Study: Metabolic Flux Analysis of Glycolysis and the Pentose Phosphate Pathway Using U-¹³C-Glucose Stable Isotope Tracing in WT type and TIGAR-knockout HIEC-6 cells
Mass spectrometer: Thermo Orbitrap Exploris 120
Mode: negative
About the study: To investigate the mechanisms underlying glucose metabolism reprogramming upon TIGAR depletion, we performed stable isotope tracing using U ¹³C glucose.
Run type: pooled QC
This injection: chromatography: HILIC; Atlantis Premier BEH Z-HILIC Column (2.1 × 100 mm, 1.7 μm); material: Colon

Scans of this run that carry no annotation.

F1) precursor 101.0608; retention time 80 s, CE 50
  78.004 4%
  101.061 100%

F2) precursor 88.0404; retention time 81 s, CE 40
  85.230 22%
  88.040 100%

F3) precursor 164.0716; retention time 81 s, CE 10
  78.919 49%
  153.899 47%
  164.071 100%

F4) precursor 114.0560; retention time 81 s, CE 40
  97.932 78%
  114.056 100%

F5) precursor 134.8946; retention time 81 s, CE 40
  66.010 3%
  92.025 1%
  93.021 1%
  99.926 5%
  108.032 2%
  134.895 100%

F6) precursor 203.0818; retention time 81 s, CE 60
  59.014 55%
  152.914 12%
  201.071 100%

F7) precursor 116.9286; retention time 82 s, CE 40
  74.025 2%
  90.010 21%
  100.926 100%

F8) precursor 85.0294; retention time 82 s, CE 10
  57.993 11%
  85.030 100%

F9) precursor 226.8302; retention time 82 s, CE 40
  99.926 45%
  113.075 5%
  134.023 4%
  139.023 4%
  145.037 4%
  201.072 23%
  202.079 94%
  203.087 100%
  226.831 51%

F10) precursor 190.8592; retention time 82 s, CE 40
  61.988 10%
  131.973 3%
  144.866 100%
  190.859 6%

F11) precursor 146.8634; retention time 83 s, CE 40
  61.988 100%
  66.010 5%
  92.013 4%
  119.024 5%
  146.864 6%

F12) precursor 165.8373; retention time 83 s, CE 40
  74.994 4%
  79.958 12%
  87.880 5%
  102.979 5%
  108.046 6%
  138.055 7%
  165.837 100%

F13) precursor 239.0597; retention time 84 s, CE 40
  59.014 11%
  61.989 6%
  74.991 8%
  91.022 10%
  93.002 3%
  116.929 22%
  142.925 4%
  149.010 4%
  157.013 3%
  176.895 2%
  194.906 16%
  201.071 14%
  202.079 43%
  203.087 41%
  206.997 2%
  223.000 3%
  223.028 100%

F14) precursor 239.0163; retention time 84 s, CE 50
  59.014 13%
  61.988 6%
  74.991 11%
  91.022 14%
  93.001 16%
  116.929 29%
  142.925 5%
  149.009 11%
  157.014 5%
  194.906 21%
  196.979 3%
  201.071 22%
  202.079 67%
  202.103 4%
  203.087 64%
  206.999 4%
  223.000 3%
  223.028 100%

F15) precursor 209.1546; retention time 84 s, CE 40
  99.926 5%
  102.112 3%
  121.030 3%
  134.895 5%
  201.072 28%
  202.079 97%
  203.087 100%
  209.155 44%

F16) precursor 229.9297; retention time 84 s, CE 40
  201.071 29%
  202.079 100%
  203.086 96%

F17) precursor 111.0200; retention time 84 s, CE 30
  95.935 12%
  111.020 100%

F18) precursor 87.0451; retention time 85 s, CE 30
  54.633 3%
  61.327 3%
  83.101 3%
  87.045 100%

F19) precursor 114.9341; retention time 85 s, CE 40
  50.075 1%
  71.014 1%
  84.939 4%
  97.932 18%
  99.926 6%
  114.934 100%

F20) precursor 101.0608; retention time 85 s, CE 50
  99.926 4%
  100.926 8%
  100.934 15%
  100.946 17%
  101.061 100%

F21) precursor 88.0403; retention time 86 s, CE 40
  50.035 17%
  54.853 16%
  59.674 18%
  88.040 100%

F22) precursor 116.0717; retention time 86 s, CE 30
  98.025 3%
  99.926 100%
  102.022 3%
  116.072 26%

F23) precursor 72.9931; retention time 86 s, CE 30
  54.035 43%
  72.993 100%

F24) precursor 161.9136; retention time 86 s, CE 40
  61.988 3%
  115.921 100%
  117.929 22%
  143.926 4%
  161.914 18%

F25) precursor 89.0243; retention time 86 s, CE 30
  57.662 6%
  89.024 100%

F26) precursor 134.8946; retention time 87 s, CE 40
  66.010 4%
  92.025 5%
  93.021 2%
  99.926 4%
  108.032 2%
  134.895 100%

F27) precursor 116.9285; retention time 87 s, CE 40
  66.010 4%
  74.025 3%
  90.010 19%
  100.926 100%
  116.928 5%

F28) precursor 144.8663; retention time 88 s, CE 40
  66.010 13%
  100.926 6%
  119.932 6%
  144.867 100%

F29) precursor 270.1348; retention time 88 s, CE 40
  138.070 4%
  139.077 3%
  201.072 30%
  202.079 100%
  203.087 90%
  222.127 4%
  270.135 7%

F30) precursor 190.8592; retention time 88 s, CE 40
  61.989 11%
  80.917 2%
  99.926 2%
  100.934 13%
  116.929 2%
  131.973 4%
  144.866 100%
  190.860 8%

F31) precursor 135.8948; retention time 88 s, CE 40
  60.916 2%
  66.010 3%
  93.021 8%
  100.926 4%
  105.960 2%
  109.016 3%
  135.895 100%

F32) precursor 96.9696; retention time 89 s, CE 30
  55.082 45%
  67.046 50%
  78.959 100%
  93.997 42%
  94.925 47%
  96.970 82%

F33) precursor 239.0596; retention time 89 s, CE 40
  59.014 12%
  61.988 8%
  74.991 8%
  91.022 10%
  93.002 3%
  116.928 17%
  142.925 5%
  149.010 4%
  176.896 2%
  194.905 16%
  195.139 2%
  201.072 12%
  202.056 2%
  202.079 33%
  203.087 29%
  222.999 3%
  223.028 100%
  223.056 2%

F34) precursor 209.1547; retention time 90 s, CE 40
  70.098 3%
  99.926 6%
  120.022 25%
  121.030 100%
  201.071 21%
  202.079 80%
  203.087 66%
  209.155 47%

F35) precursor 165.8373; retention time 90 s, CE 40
  79.957 8%
  80.917 6%
  165.837 100%

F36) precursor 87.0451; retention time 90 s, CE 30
  50.532 7%
  55.205 6%
  87.045 100%

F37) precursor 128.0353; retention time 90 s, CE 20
  99.994 8%
  128.035 100%

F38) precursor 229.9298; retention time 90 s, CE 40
  56.018 4%
  141.142 4%
  201.072 32%
  202.079 100%
  203.087 92%

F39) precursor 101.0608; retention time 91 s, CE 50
  100.926 10%
  100.934 7%
  100.946 26%
  101.061 100%

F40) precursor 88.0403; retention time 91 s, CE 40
  52.935 16%
  61.477 16%
  88.040 100%

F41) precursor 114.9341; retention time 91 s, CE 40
  71.014 3%
  82.050 1%
  84.939 4%
  97.931 20%
  99.926 5%
  114.934 100%

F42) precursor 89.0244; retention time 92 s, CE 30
  50.137 6%
  89.024 100%

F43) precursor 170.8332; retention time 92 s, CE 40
  61.989 11%
  66.010 21%
  135.017 8%
  170.833 100%

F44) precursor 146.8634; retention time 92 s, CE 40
  61.988 100%
  66.010 4%
  92.013 4%
  119.024 4%
  146.864 6%

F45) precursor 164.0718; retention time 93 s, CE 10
  106.982 33%
  117.919 52%
  164.072 100%

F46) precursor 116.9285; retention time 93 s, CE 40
  66.010 6%
  90.010 31%
  100.926 100%
  116.928 3%

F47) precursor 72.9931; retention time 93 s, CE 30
  73.030 100%

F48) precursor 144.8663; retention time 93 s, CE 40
  58.902 5%
  66.010 26%
  71.050 5%
  103.871 5%
  118.016 7%
  144.866 100%

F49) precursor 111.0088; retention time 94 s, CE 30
  58.063 20%
  67.019 27%
  111.009 100%

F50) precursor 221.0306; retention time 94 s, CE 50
  59.014 5%
  61.988 26%
  156.920 3%
  174.880 6%
  178.984 5%
  201.072 26%
  202.079 92%
  203.087 100%

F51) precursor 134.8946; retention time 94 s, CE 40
  66.010 5%
  92.025 1%
  93.021 2%
  99.926 4%
  108.032 3%
  134.895 100%

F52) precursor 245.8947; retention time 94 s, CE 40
  61.988 100%
  153.909 3%
  199.902 23%
  202.079 6%
  203.086 6%
  245.895 16%

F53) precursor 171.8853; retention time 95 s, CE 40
  61.988 63%
  125.893 100%
  171.886 14%

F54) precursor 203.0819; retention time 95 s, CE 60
  59.014 28%
  100.926 13%
  117.929 44%
  179.199 9%
  201.072 100%

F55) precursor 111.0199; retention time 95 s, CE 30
  68.026 16%
  111.020 100%

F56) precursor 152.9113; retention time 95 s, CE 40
  61.989 5%
  106.919 100%

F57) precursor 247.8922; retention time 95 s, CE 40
  61.988 100%
  63.993 4%
  155.906 2%
  201.071 2%
  201.900 20%
  202.079 9%
  203.086 8%
  247.893 18%

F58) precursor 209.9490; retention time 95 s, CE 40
  61.988 100%
  201.072 3%
  202.079 7%
  203.087 8%
  209.949 40%

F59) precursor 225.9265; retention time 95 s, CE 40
  61.988 100%
  201.072 3%
  202.079 12%
  203.087 12%
  225.927 32%

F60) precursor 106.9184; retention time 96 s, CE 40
  85.917 2%
  90.924 9%
  106.918 100%

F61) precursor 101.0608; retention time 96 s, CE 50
  62.345 4%
  69.496 4%
  71.584 4%
  78.419 4%
  101.061 100%

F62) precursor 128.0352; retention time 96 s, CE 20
  99.994 11%
  128.036 100%

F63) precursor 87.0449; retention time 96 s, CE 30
  87.045 100%

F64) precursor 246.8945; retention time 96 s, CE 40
  61.988 100%
  62.985 7%
  63.993 4%
  106.918 11%
  108.923 4%
  152.911 5%
  154.917 7%
  198.904 6%
  200.906 28%
  201.072 4%
  202.079 12%
  203.087 11%
  246.895 17%

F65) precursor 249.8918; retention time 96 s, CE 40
  61.988 100%
  63.993 3%
  157.906 2%
  201.071 5%
  202.079 18%
  203.087 17%
  203.899 23%
  249.892 17%

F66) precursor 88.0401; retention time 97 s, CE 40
  55.987 15%
  59.942 15%
  60.892 15%
  60.966 15%
  63.069 17%
  67.034 13%
  67.902 14%
  70.026 12%
  73.011 13%
  76.976 13%
  88.040 100%

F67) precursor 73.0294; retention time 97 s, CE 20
  68.053 100%
  68.613 80%

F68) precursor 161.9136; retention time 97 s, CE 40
  61.988 3%
  115.921 100%
  161.914 20%

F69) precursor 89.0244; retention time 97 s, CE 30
  57.815 8%
  63.428 9%
  81.450 8%
  89.025 100%

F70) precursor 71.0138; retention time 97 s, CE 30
  54.519 31%
  71.014 100%

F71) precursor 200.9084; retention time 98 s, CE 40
  59.014 100%
  61.988 32%
  63.993 11%
  106.919 37%
  108.923 22%
  111.973 3%
  152.912 5%
  154.916 15%
  157.036 3%
  200.908 5%

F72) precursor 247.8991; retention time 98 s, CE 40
  61.988 100%
  63.993 4%
  155.907 2%
  201.071 6%
  201.900 19%
  202.079 14%
  203.087 14%

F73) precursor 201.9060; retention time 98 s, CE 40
  59.014 13%
  61.988 26%
  99.926 8%
  116.929 100%

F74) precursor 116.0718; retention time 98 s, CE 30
  99.926 76%
  116.072 100%
